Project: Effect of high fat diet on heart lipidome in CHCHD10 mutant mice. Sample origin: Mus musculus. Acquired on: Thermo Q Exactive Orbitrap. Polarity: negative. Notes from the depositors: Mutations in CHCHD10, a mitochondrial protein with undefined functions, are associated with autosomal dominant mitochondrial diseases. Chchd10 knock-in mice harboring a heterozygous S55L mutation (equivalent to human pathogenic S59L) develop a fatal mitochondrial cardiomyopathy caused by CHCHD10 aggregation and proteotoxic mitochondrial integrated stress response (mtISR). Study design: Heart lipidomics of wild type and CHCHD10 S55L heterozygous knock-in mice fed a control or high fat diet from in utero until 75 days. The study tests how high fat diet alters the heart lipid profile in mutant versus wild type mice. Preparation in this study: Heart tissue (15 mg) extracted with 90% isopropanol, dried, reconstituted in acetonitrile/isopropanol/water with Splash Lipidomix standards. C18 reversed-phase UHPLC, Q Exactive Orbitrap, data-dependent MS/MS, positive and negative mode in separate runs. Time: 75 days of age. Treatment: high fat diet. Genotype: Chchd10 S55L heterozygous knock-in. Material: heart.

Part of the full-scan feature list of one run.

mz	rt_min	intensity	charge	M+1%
665.2926	5.68	8.3e4	-	-
605.3217	5.68	7.2e4	-	-
580.3182	5.68	6.4e4	-	-
408.2520	5.68	6.3e4	-	-
642.3193	5.68	6.1e4	-	-
1133.6805	5.68	5.7e4	1	73
682.3343	5.70	3.5e5	1	42
658.3349	5.70	2.5e5	1	35
801.9846	5.70	2.5e5	1	19
631.3368	5.70	2.1e5	1	26
1045.6271	5.70	1.5e5	1	49
554.3244	5.70	1.3e5	1	25
666.3195	5.70	1.2e5	1	33
784.9936	5.70	1.1e5	-	-
750.3213	5.70	1.0e5	1	35
734.3063	5.70	5.4e4	-	-
698.3077	5.70	5.3e4	-	-
606.3418	5.72	2.4e5	1	62
574.2558	5.72	1.9e5	-	-
596.2378	5.72	1.3e5	1	25
522.2837	5.72	1.2e5	1	22
604.3184	5.72	1.1e5	-	-
560.2397	5.72	1.0e5	-	-
534.2369	5.72	8.7e4	1	26
476.2427	5.72	7.3e4	-	-
975.5465	5.72	7.0e4	1	54
607.2401	5.72	5.7e4	-	-
816.4861	5.72	5.5e4	1	56
577.2303	5.72	5.3e4	-	-
640.3625	5.74	2.4e5	1	37
577.2762	5.74	2.2e5	1	35
612.2534	5.74	2.1e5	1	34
337.2057	5.74	1.8e5	1	21
953.5644	5.74	1.2e5	1	58
594.2648	5.74	8.6e4	-	-
629.2455	5.74	7.7e4	-	-
562.2601	5.74	7.5e4	-	-
680.2412	5.74	7.0e4	1	45
628.2270	5.74	5.8e4	-	-
674.2243	5.74	5.6e4	1	24
554.2868	5.76	1.4e5	1	26
529.3317	5.76	1.4e5	-	-
321.2436	5.76	1.0e5	-	-
643.3197	5.76	9.1e4	1	39
982.5414	5.76	8.9e4	-	-
504.2738	5.76	8.3e4	1	46
307.1950	5.78	3.1e5	1	17
960.5585	5.78	9.7e4	1	60
417.2110	5.78	6.9e4	1	28
551.2607	5.80	5.6e5	1	24
568.2493	5.80	2.1e5	1	31
619.2482	5.80	1.5e5	1	25
250.1449	5.80	1.2e5	1	20
603.2321	5.80	1.0e5	-	-
567.2332	5.80	8.8e4	-	-
613.2314	5.80	8.0e4	1	29
967.5542	5.80	7.7e4	1	43
541.2326	5.80	7.0e4	-	-
559.3750	5.80	6.0e4	-	-
581.2516	5.80	5.5e4	-	-
681.2180	5.80	5.5e4	-	-
1002.6069	5.80	5.5e4	-	-
552.3311	5.82	1.3e5	1	35
388.2530	5.84	4.7e5	1	26
249.9783	5.84	1.3e5	-	-
592.3280	5.84	7.0e4	1	43
492.3547	5.86	1.0e5	1	26
570.2826	5.86	7.0e4	-	-
1010.5744	5.86	5.5e4	1	64
611.2728	5.87	3.0e5	1	32
243.1966	5.87	2.3e5	1	13
662.2700	5.87	2.1e5	1	34
624.2712	5.87	1.5e5	1	41
646.2528	5.87	1.5e5	1	29
610.2560	5.87	1.1e5	-	-
656.2527	5.87	9.4e4	1	36
584.2537	5.87	9.4e4	-	-
1053.5964	5.87	9.2e4	1	66
255.2331	5.87	8.6e4	-	-
345.2436	5.87	7.6e4	1	33
724.2404	5.87	7.5e4	1	41
730.2578	5.87	7.2e4	-	-
1075.5784	5.87	6.8e4	-	-
678.2440	5.87	5.7e4	-	-
555.3477	5.89	5.8e4	1	33
1021.6278	5.91	6.5e4	1	76
558.3246	5.91	6.0e4	-	-
535.3046	5.93	3.7e5	1	25
608.3189	5.93	3.5e5	1	30
480.3098	5.93	1.4e5	1	32
381.2319	5.93	1.2e5	1	18
676.3059	5.93	1.1e5	1	35
530.3024	5.93	9.7e4	1	25
670.2892	5.93	5.4e4	-	-
592.3037	5.95	9.7e4	1	52
473.2829	5.97	3.2e5	1	33
464.2786	5.97	9.3e4	1	26
274.1451	5.99	7.5e4	1	19
281.2486	6.01	1.5e5	1	22
684.3502	6.01	1.4e5	1	40
